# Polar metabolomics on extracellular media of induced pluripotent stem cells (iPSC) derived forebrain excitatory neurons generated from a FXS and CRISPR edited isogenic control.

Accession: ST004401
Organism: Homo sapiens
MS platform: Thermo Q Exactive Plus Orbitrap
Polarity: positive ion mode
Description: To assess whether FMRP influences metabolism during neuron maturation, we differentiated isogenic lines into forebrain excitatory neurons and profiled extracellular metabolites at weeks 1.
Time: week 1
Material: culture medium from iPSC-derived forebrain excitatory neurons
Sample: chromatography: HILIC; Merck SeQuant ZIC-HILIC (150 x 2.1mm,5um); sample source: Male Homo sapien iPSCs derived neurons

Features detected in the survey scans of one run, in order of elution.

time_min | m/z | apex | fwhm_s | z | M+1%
13.24 | 311.049 | 2.5e4 | 12 | - | -
13.24 | 150.103 | 2.0e4 | 16 | - | -
13.27 | 349.230 | 1.6e5 | 14 | - | -
13.27 | 371.212 | 1.6e5 | 14 | - | -
13.27 | 368.196 | 8.4e4 | 19 | - | -
13.27 | 292.198 | 8.1e4 | 26 | - | -
13.27 | 393.182 | 4.8e4 | 16 | - | -
13.27 | 241.065 | 4.6e4 | 29 | - | -
13.27 | 113.060 | 3.2e4 | 13 | - | -
13.27 | 165.071 | 2.9e4 | 48 | - | -
13.27 | 259.063 | 2.7e4 | 19 | - | -
13.29 | 219.083 | 3.9e5 | 23 | 1 | 10
13.29 | 175.125 | 3.7e5 | 16 | - | -
13.29 | 104.107 | 3.5e5 | 7 | - | -
13.29 | 254.092 | 1.4e5 | 26 | - | -
13.29 | 180.136 | 7.3e4 | 23 | - | -
13.29 | 175.139 | 6.7e4 | 10 | - | -
13.29 | 259.075 | 5.8e4 | 23 | - | -
13.29 | 317.060 | 5.1e4 | 22 | - | -
13.29 | 253.058 | 4.2e4 | 26 | - | -
13.29 | 211.200 | 3.7e4 | 177 | - | -
13.29 | 160.116 | 2.7e4 | 9 | - | -
13.32 | 100.112 | 4.4e5 | 58 | - | -
13.32 | 238.115 | 2.0e5 | 26 | - | -
13.32 | 177.123 | 1.8e5 | 23 | - | -
13.32 | 179.090 | 1.1e5 | 25 | - | -
13.32 | 175.097 | 1.1e5 | 10 | - | -
13.32 | 233.915 | 6.8e4 | 82 | - | -
13.32 | 175.134 | 5.7e4 | 19 | - | -
13.32 | 317.047 | 4.0e4 | 27 | - | -
13.32 | 203.121 | 3.3e4 | 17 | - | -
13.32 | 70.064 | 3.2e4 | 14 | - | -
13.32 | 275.040 | 2.8e4 | 23 | - | -
13.34 | 175.129 | 1.2e5 | 25 | - | -
13.34 | 74.095 | 8.9e4 | 17 | - | -
13.34 | 118.082 | 7.6e4 | 20 | - | -
13.34 | 131.129 | 5.3e4 | 36 | - | -
13.34 | 212.084 | 5.3e4 | 10 | - | -
13.34 | 180.074 | 4.6e4 | 19 | - | -
13.34 | 392.226 | 4.6e4 | 25 | - | -
13.34 | 247.176 | 3.9e4 | 38 | - | -
13.34 | 171.117 | 2.9e4 | 43 | - | -
13.34 | 123.043 | 2.8e4 | 17 | - | -
13.34 | 213.123 | 2.8e4 | 10 | - | -
13.34 | 123.058 | 2.5e4 | 20 | - | -
13.37 | 175.099 | 6.3e4 | 12 | - | -
13.37 | 240.113 | 2.9e4 | 16 | - | -
13.37 | 181.097 | 2.6e4 | 17 | - | -
13.37 | 111.075 | 2.5e4 | 10 | - | -
13.39 | 175.107 | 8.1e4 | 33 | - | -
13.39 | 103.956 | 7.0e4 | 107 | - | -
13.39 | 181.134 | 2.6e4 | 30 | - | -
13.39 | 87.045 | 2.5e4 | 16 | - | -
13.39 | 312.083 | 2.5e4 | 25 | - | -
13.39 | 83.050 | 2.3e4 | 12 | - | -
13.41 | 232.169 | 3.0e4 | 35 | - | -
13.41 | 166.097 | 2.9e4 | 17 | - | -
13.41 | 154.098 | 2.9e4 | 59 | - | -
13.41 | 119.093 | 2.4e4 | 20 | - | -
13.44 | 104.107 | 4.1e5 | 51 | - | -
13.44 | 175.141 | 4.1e4 | 9 | - | -
13.44 | 172.146 | 2.8e4 | 17 | - | -
13.46 | 70.066 | 4.1e5 | 29 | - | -
13.46 | 115.123 | 2.6e5 | 221 | - | -
13.46 | 229.166 | 7.0e4 | 32 | - | -
13.46 | 113.091 | 4.7e4 | 52 | - | -
13.46 | 170.081 | 3.5e4 | 45 | - | -
13.46 | 147.076 | 3.0e4 | 25 | - | -
13.46 | 165.102 | 3.0e4 | 104 | - | -
13.46 | 116.002 | 2.7e4 | 9 | - | -
13.46 | 206.190 | 2.1e4 | 12 | - | -
13.49 | 100.112 | 4.4e5 | 19 | - | -
13.49 | 105.954 | 3.4e4 | 84 | - | -
13.49 | 128.144 | 3.1e4 | 46 | - | -
13.49 | 160.133 | 3.0e4 | 29 | - | -
13.49 | 183.113 | 2.7e4 | 16 | - | -
13.49 | 340.267 | 2.7e4 | 9 | - | -
13.49 | 220.170 | 2.4e4 | 13 | - | -
13.49 | 106.051 | 2.2e4 | 32 | - | -
13.51 | 326.280 | 2.7e4 | 42 | - | -
13.51 | 97.085 | 2.5e4 | 9 | - | -
13.56 | 124.041 | 1.6e5 | 17 | - | -
13.56 | 171.138 | 4.1e4 | 83 | - | -
13.56 | 198.906 | 2.3e4 | 13 | - | -
13.58 | 107.049 | 2.9e4 | 30 | - | -
13.58 | 169.170 | 2.0e4 | 7 | - | -
13.61 | 110.072 | 2.9e5 | 42 | - | -
13.61 | 398.265 | 2.7e4 | 35 | - | -
13.61 | 94.046 | 2.4e4 | 51 | - | -
13.63 | 222.920 | 4.3e4 | 35 | - | -
13.65 | 212.105 | 3.9e4 | 12 | - | -
13.65 | 291.068 | 2.5e4 | 20 | - | -
13.65 | 278.202 | 2.1e4 | 17 | - | -
13.65 | 285.181 | 2.0e4 | 10 | - | -
13.65 | 212.986 | 1.9e4 | 17 | - | -
13.68 | 186.912 | 3.9e4 | 87 | - | -
13.68 | 275.091 | 2.9e4 | 23 | - | -
13.68 | 174.112 | 2.6e4 | 14 | - | -
13.68 | 156.981 | 2.5e4 | 13 | - | -
13.68 | 200.201 | 2.2e4 | 23 | - | -
13.70 | 118.082 | 6.8e4 | 26 | - | -
13.70 | 149.013 | 2.8e4 | 69 | - | -
13.70 | 154.948 | 2.6e4 | 25 | - | -
13.70 | 194.940 | 2.2e4 | 7 | - | -
13.70 | 167.093 | 1.9e4 | 22 | - | -
13.73 | 118.092 | 3.6e4 | 52 | - | -
13.73 | 168.946 | 3.3e4 | 49 | - | -
13.73 | 81.070 | 3.0e4 | 22 | - | -
13.73 | 219.989 | 2.8e4 | 94 | - | -
13.73 | 227.102 | 2.5e4 | 32 | - | -
13.73 | 261.088 | 2.4e4 | 10 | - | -
13.73 | 183.169 | 2.2e4 | 17 | - | -
13.73 | 209.165 | 2.1e4 | 17 | - | -
13.73 | 113.035 | 2.0e4 | 26 | - | -
13.75 | 95.061 | 4.3e5 | 26 | - | -
13.75 | 156.150 | 3.0e4 | 73 | - | -
13.75 | 123.081 | 2.7e4 | 54 | - | -
13.75 | 234.149 | 2.3e4 | 30 | - | -
13.75 | 148.087 | 2.1e4 | 22 | - | -
13.75 | 153.066 | 2.0e4 | 12 | - | -
13.75 | 296.926 | 1.7e4 | 13 | - | -
13.75 | 170.154 | 1.7e4 | 15 | - | -
13.78 | 238.898 | 2.5e4 | 62 | - | -
13.78 | 200.128 | 2.0e4 | 10 | - | -
13.80 | 212.084 | 5.0e4 | 26 | - | -
13.80 | 168.102 | 3.6e4 | 141 | - | -
13.80 | 187.108 | 2.6e4 | 55 | - | -
13.80 | 235.080 | 2.5e4 | 44 | - | -
13.80 | 131.090 | 2.4e4 | 23 | - | -
13.80 | 146.092 | 2.0e4 | 19 | - | -
13.80 | 175.144 | 2.0e4 | 15 | - | -
13.82 | 118.082 | 7.9e4 | 58 | - | -
13.82 | 217.950 | 6.4e4 | 109 | - | -
13.82 | 185.184 | 2.0e4 | 17 | - | -
13.82 | 112.059 | 1.6e4 | 15 | - | -
13.85 | 135.077 | 2.9e4 | 80 | - | -
13.85 | 185.128 | 2.6e4 | 54 | - | -
13.85 | 85.051 | 2.1e4 | 7 | - | -
13.85 | 113.060 | 1.9e4 | 13 | - | -
13.85 | 195.138 | 1.9e4 | 22 | - | -
13.87 | 114.092 | 4.6e5 | 9 | - | -
13.87 | 261.946 | 2.9e4 | 15 | - | -
13.87 | 162.091 | 2.4e4 | 15 | - | -
13.87 | 146.137 | 2.1e4 | 9 | - | -
13.90 | 147.076 | 2.7e4 | 30 | - | -
13.90 | 183.113 | 2.1e4 | 64 | - | -
13.90 | 158.137 | 2.0e4 | 19 | - | -
13.92 | 130.032 | 1.9e4 | 13 | - | -
13.94 | 405.199 | 2.6e4 | 51 | - | -
13.94 | 257.930 | 2.3e4 | 36 | - | -
13.94 | 183.102 | 1.9e4 | 13 | - | -
13.97 | 84.056 | 2.8e4 | 70 | - | -
13.97 | 211.952 | 2.5e4 | 33 | - | -
13.97 | 97.085 | 2.2e4 | 30 | - | -
13.99 | 212.105 | 4.7e4 | 80 | - | -
13.99 | 206.025 | 3.2e4 | 15 | - | -
13.99 | 165.071 | 2.6e4 | 23 | - | -
13.99 | 285.181 | 2.1e4 | 13 | - | -
13.99 | 220.040 | 2.0e4 | 10 | - | -
13.99 | 314.269 | 1.9e4 | 17 | - | -
13.99 | 119.093 | 1.7e4 | 30 | - | -
14.02 | 223.954 | 4.4e4 | 41 | - | -
14.02 | 182.085 | 3.9e4 | 16 | - | -
14.02 | 186.149 | 2.7e4 | 33 | - | -
14.02 | 238.144 | 2.6e4 | 26 | - | -
14.02 | 137.107 | 2.5e4 | 30 | - | -
14.02 | 174.112 | 2.5e4 | 22 | - | -
14.02 | 203.107 | 2.3e4 | 13 | - | -
14.02 | 160.133 | 2.2e4 | 22 | - | -
14.02 | 365.105 | 2.1e4 | 12 | - | -
14.02 | 291.068 | 2.1e4 | 17 | - | -
14.04 | 194.940 | 2.8e4 | 25 | - | -
14.07 | 167.093 | 2.1e4 | 19 | - | -
14.07 | 182.118 | 2.0e4 | 25 | - | -
14.07 | 171.157 | 1.8e4 | 19 | - | -
14.09 | 127.098 | 2.5e5 | 15 | - | -
14.09 | 89.080 | 1.9e5 | 442 | - | -
14.09 | 212.986 | 2.6e4 | 15 | - | -
14.09 | 183.169 | 2.4e4 | 22 | - | -
14.09 | 131.090 | 1.8e4 | 15 | - | -
14.09 | 198.080 | 1.8e4 | 15 | - | -
14.11 | 118.089 | 1.6e5 | 13 | - | -
14.11 | 134.081 | 2.6e4 | 13 | - | -
14.11 | 184.889 | 2.0e4 | 10 | - | -
14.14 | 149.082 | 2.4e4 | 12 | - | -
14.14 | 159.100 | 2.3e4 | 54 | - | -
14.14 | 184.133 | 2.2e4 | 32 | - | -
14.14 | 105.074 | 2.1e4 | 38 | - | -
14.16 | 212.087 | 4.7e4 | 58 | - | -
14.16 | 145.108 | 3.6e4 | 125 | - | -
14.16 | 154.948 | 3.5e4 | 12 | - | -
14.16 | 118.075 | 2.0e4 | 13 | - | -
14.16 | 181.122 | 2.0e4 | 30 | - | -
14.16 | 182.081 | 1.8e4 | 22 | - | -
14.19 | 95.061 | 4.3e5 | 16 | - | -
14.19 | 124.041 | 1.5e5 | 46 | - | -
14.19 | 108.056 | 4.7e4 | 52 | - | -
14.19 | 220.925 | 3.6e4 | 73 | - | -
14.19 | 211.200 | 3.1e4 | 160 | - | -
14.19 | 170.081 | 3.1e4 | 86 | - | -
14.19 | 81.070 | 2.6e4 | 64 | - | -
14.19 | 85.051 | 2.1e4 | 15 | - | -
14.21 | 100.112 | 4.6e5 | 9 | - | -
14.21 | 170.129 | 2.0e4 | 7 | - | -
14.24 | 127.098 | 3.0e5 | 13 | 1 | 10
14.24 | 252.144 | 2.8e4 | 13 | - | -
14.24 | 158.137 | 2.4e4 | 15 | - | -
14.24 | 88.079 | 2.3e4 | 6 | - | -
14.24 | 167.107 | 2.3e4 | 41 | - | -
14.24 | 228.196 | 2.3e4 | 12 | - | -
14.24 | 240.108 | 2.0e4 | 26 | - | -
14.24 | 89.073 | 1.5e4 | 13 | - | -
14.26 | 84.081 | 2.3e5 | 25 | - | -
14.26 | 196.133 | 2.4e4 | 52 | - | -
14.26 | 153.091 | 2.1e4 | 46 | - | -
14.26 | 136.065 | 1.6e4 | 9 | - | -
14.28 | 203.956 | 4.1e4 | 128 | - | -
14.28 | 239.932 | 3.8e4 | 152 | - | -
14.28 | 146.137 | 2.2e4 | 7 | - | -
14.31 | 110.072 | 2.6e5 | 30 | - | -
14.31 | 275.091 | 3.4e4 | 94 | - | -
14.31 | 107.049 | 2.6e4 | 52 | - | -
14.31 | 311.269 | 2.1e4 | 25 | - | -
14.33 | 174.112 | 2.6e4 | 12 | - | -
14.33 | 285.200 | 2.5e4 | 41 | - | -
14.33 | 153.066 | 2.1e4 | 16 | - | -
14.33 | 240.170 | 1.9e4 | 13 | - | -
14.36 | 128.101 | 2.7e4 | 10 | - | -
14.36 | 261.946 | 2.3e4 | 64 | - | -
14.36 | 252.159 | 2.2e4 | 15 | - | -
14.36 | 137.059 | 1.7e4 | 12 | - | -
14.38 | 112.087 | 4.1e5 | 6 | - | -
14.38 | 200.201 | 2.4e4 | 39 | - | -
14.38 | 188.107 | 2.2e4 | 25 | - | -
14.38 | 278.202 | 1.9e4 | 17 | - | -
14.40 | 172.146 | 4.0e4 | 86 | - | -
14.40 | 200.165 | 1.9e4 | 12 | - | -
14.43 | 100.112 | 4.4e5 | 17 | - | -
14.43 | 182.085 | 3.0e4 | 22 | - | -
14.43 | 234.149 | 2.7e4 | 45 | - | -
14.43 | 77.071 | 2.6e4 | 15 | - | -
14.43 | 178.086 | 2.4e4 | 10 | - | -
14.43 | 196.080 | 2.0e4 | 12 | - | -
14.45 | 118.073 | 2.6e4 | 12 | - | -
14.45 | 118.099 | 2.5e4 | 42 | - | -
14.45 | 112.059 | 2.2e4 | 13 | - | -
14.45 | 146.060 | 1.7e4 | 19 | - | -
14.48 | 180.138 | 3.3e4 | 25 | - | -
14.48 | 274.057 | 2.6e4 | 83 | - | -
14.48 | 198.906 | 2.6e4 | 12 | - | -
14.48 | 134.081 | 2.4e4 | 12 | - | -
14.48 | 296.926 | 1.9e4 | 12 | - | -
14.48 | 119.093 | 1.7e4 | 15 | - | -
14.50 | 95.061 | 4.6e5 | 20 | - | -
14.50 | 162.076 | 2.0e4 | 17 | - | -
14.50 | 187.945 | 1.6e4 | 9 | - | -
14.53 | 136.112 | 2.2e4 | 10 | - | -
14.55 | 165.070 | 2.4e4 | 22 | - | -
14.55 | 106.052 | 2.3e4 | 10 | - | -
14.55 | 203.107 | 1.7e4 | 10 | - | -
14.57 | 112.087 | 3.7e5 | 13 | - | -
14.57 | 140.997 | 3.5e4 | 62 | - | -
14.57 | 118.093 | 2.7e4 | 17 | - | -
14.57 | 304.936 | 2.0e4 | 9 | - | -
14.57 | 124.004 | 1.8e4 | 17 | - | -
14.57 | 251.200 | 1.7e4 | 12 | - | -
14.60 | 232.169 | 3.2e4 | 105 | - | -
14.60 | 184.133 | 2.3e4 | 22 | - | -
14.60 | 213.215 | 1.6e4 | 17 | - | -
14.62 | 140.069 | 3.2e4 | 164 | - | -
14.62 | 146.092 | 3.1e4 | 25 | - | -
14.62 | 283.165 | 3.0e4 | 55 | - | -
14.62 | 88.079 | 2.6e4 | 13 | - | -
14.62 | 160.133 | 2.5e4 | 33 | - | -
14.62 | 251.070 | 2.3e4 | 16 | - | -
14.62 | 126.103 | 2.2e4 | 30 | - | -
14.62 | 275.175 | 1.5e4 | 10 | - | -
14.65 | 140.071 | 2.2e4 | 36 | - | -
14.65 | 118.075 | 2.1e4 | 23 | - | -
14.65 | 265.112 | 2.1e4 | 12 | - | -
14.65 | 235.180 | 1.9e4 | 12 | - | -
14.65 | 97.065 | 1.9e4 | 29 | - | -
14.67 | 115.123 | 2.4e5 | 46 | - | -
14.67 | 118.083 | 7.8e4 | 39 | - | -
14.67 | 212.085 | 5.5e4 | 78 | - | -
14.67 | 188.129 | 3.5e4 | 87 | - | -
14.67 | 113.060 | 2.7e4 | 105 | - | -
14.67 | 190.134 | 2.5e4 | 33 | - | -
14.67 | 227.102 | 2.5e4 | 44 | - | -
14.67 | 243.913 | 1.7e4 | 12 | - | -
14.67 | 89.073 | 1.7e4 | 12 | - | -
14.70 | 95.061 | 4.3e5 | 6 | - | -
14.70 | 138.103 | 2.3e4 | 46 | - | -
14.70 | 170.093 | 2.0e4 | 15 | - | -
14.72 | 100.112 | 4.7e5 | 20 | - | -
14.72 | 187.108 | 2.6e4 | 32 | - | -
14.72 | 170.925 | 2.6e4 | 44 | - | -
14.72 | 118.069 | 2.4e4 | 13 | - | -
14.72 | 220.169 | 2.3e4 | 20 | - | -
14.72 | 178.086 | 2.3e4 | 48 | - | -
14.72 | 195.113 | 2.1e4 | 23 | - | -
14.72 | 158.137 | 1.8e4 | 13 | - | -
14.74 | 149.082 | 2.3e4 | 33 | - | -
14.74 | 105.074 | 2.1e4 | 10 | - | -
14.77 | 123.081 | 2.8e4 | 19 | - | -
14.77 | 137.107 | 2.1e4 | 25 | - | -
14.77 | 257.930 | 1.9e4 | 26 | - | -
14.79 | 240.170 | 2.7e4 | 9 | - | -
14.79 | 181.122 | 2.4e4 | 19 | - | -
14.79 | 199.041 | 2.4e4 | 9 | - | -
14.79 | 238.144 | 2.1e4 | 12 | - | -
14.79 | 179.118 | 1.6e4 | 10 | - | -
14.82 | 146.137 | 2.6e4 | 20 | - | -
14.82 | 162.091 | 2.3e4 | 12 | - | -
14.82 | 139.075 | 1.9e4 | 9 | - | -
14.82 | 115.054 | 1.8e4 | 13 | - | -
14.84 | 123.092 | 3.1e4 | 38 | - | -
14.84 | 192.175 | 2.5e4 | 19 | - | -
14.84 | 373.322 | 2.4e4 | 20 | - | -
14.84 | 326.280 | 2.3e4 | 17 | - | -
14.86 | 182.118 | 2.2e4 | 15 | - | -
14.86 | 130.933 | 2.2e4 | 23 | - | -
14.86 | 147.076 | 2.1e4 | 36 | - | -
14.89 | 194.940 | 3.0e4 | 86 | - | -
14.89 | 211.952 | 2.7e4 | 42 | - | -
14.89 | 238.943 | 2.4e4 | 13 | - | -
14.89 | 203.107 | 2.0e4 | 15 | - | -
14.91 | 168.946 | 2.2e4 | 46 | - | -
14.91 | 260.925 | 2.0e4 | 20 | - | -
14.91 | 97.085 | 2.0e4 | 10 | - | -
14.91 | 84.056 | 1.8e4 | 16 | - | -
14.91 | 164.115 | 1.8e4 | 9 | - | -
14.94 | 156.150 | 2.0e4 | 22 | - | -
14.94 | 297.960 | 1.8e4 | 15 | - | -
14.94 | 106.051 | 1.8e4 | 32 | - | -
14.96 | 203.184 | 2.3e4 | 51 | - | -
14.96 | 201.123 | 2.0e4 | 15 | - | -
14.99 | 100.112 | 4.0e5 | 6 | - | -
14.99 | 118.092 | 3.1e4 | 33 | - | -
14.99 | 136.065 | 1.7e4 | 10 | - | -
15.01 | 89.079 | 1.8e5 | 121 | - | -
15.01 | 162.076 | 2.9e4 | 13 | - | -
15.01 | 148.087 | 2.5e4 | 30 | - | -
15.01 | 94.046 | 2.4e4 | 30 | - | -
15.01 | 213.215 | 2.1e4 | 13 | - | -
15.01 | 162.091 | 2.0e4 | 9 | - | -
15.01 | 684.203 | 1.9e4 | 10 | - | -
15.03 | 212.986 | 2.7e4 | 58 | - | -
15.03 | 107.049 | 2.3e4 | 7 | - | -
15.03 | 200.165 | 2.2e4 | 42 | - | -
15.03 | 275.175 | 2.1e4 | 13 | - | -
15.06 | 185.128 | 2.9e4 | 57 | - | -
15.06 | 105.074 | 2.3e4 | 16 | - | -
15.06 | 183.113 | 1.8e4 | 10 | - | -
15.08 | 70.066 | 3.3e5 | 23 | - | -
15.08 | 135.077 | 3.3e4 | 28 | - | -
15.08 | 116.127 | 2.5e4 | 33 | - | -
15.08 | 84.064 | 2.0e4 | 9 | - | -
15.08 | 297.242 | 1.8e4 | 15 | - | -
15.08 | 185.092 | 1.6e4 | 10 | - | -
15.11 | 120.081 | 3.6e5 | 99 | - | -
15.11 | 111.094 | 1.9e4 | 10 | - | -
15.11 | 166.975 | 1.7e4 | 13 | - | -
15.13 | 95.061 | 4.1e5 | 12 | - | -
15.13 | 83.050 | 2.2e4 | 13 | - | -
15.13 | 116.075 | 2.0e4 | 17 | - | -
15.13 | 97.065 | 2.0e4 | 13 | - | -
15.13 | 242.879 | 1.9e4 | 26 | - | -
15.13 | 314.268 | 1.8e4 | 17 | - | -
15.16 | 154.097 | 2.4e4 | 28 | - | -
15.16 | 243.913 | 2.3e4 | 23 | - | -
15.16 | 77.071 | 2.3e4 | 16 | - | -
15.16 | 251.070 | 2.0e4 | 6 | - | -
15.16 | 89.073 | 1.9e4 | 15 | - | -
15.16 | 241.216 | 1.8e4 | 28 | - | -
15.18 | 100.112 | 4.7e5 | 26 | - | -
15.18 | 170.129 | 2.2e4 | 13 | - | -
15.20 | 118.083 | 6.0e4 | 10 | - | -
15.20 | 212.105 | 5.1e4 | 74 | - | -
15.20 | 116.962 | 2.7e4 | 28 | - | -
15.20 | 126.128 | 2.1e4 | 35 | - | -
15.20 | 121.101 | 2.0e4 | 15 | - | -
15.20 | 265.111 | 1.8e4 | 10 | - | -
15.20 | 216.123 | 1.7e4 | 10 | - | -
15.23 | 259.891 | 1.9e4 | 12 | - | -
15.25 | 118.082 | 6.9e4 | 61 | - | -
15.25 | 141.091 | 2.0e4 | 15 | - | -
15.25 | 110.097 | 1.8e4 | 10 | - | -
15.28 | 195.138 | 2.6e4 | 52 | - | -
15.28 | 291.640 | 2.0e4 | 10 | - | -
15.28 | 182.118 | 2.0e4 | 20 | - | -
15.30 | 146.060 | 2.3e4 | 45 | - | -
15.30 | 206.025 | 1.9e4 | 16 | - | -
15.32 | 95.061 | 4.2e5 | 6 | - | -
15.32 | 70.066 | 3.1e5 | 16 | - | -
15.32 | 88.079 | 3.1e4 | 9 | - | -
15.32 | 211.952 | 3.0e4 | 30 | - | -
15.32 | 143.011 | 2.7e4 | 45 | - | -
15.32 | 199.041 | 2.1e4 | 20 | - | -
15.32 | 227.200 | 2.0e4 | 10 | - | -
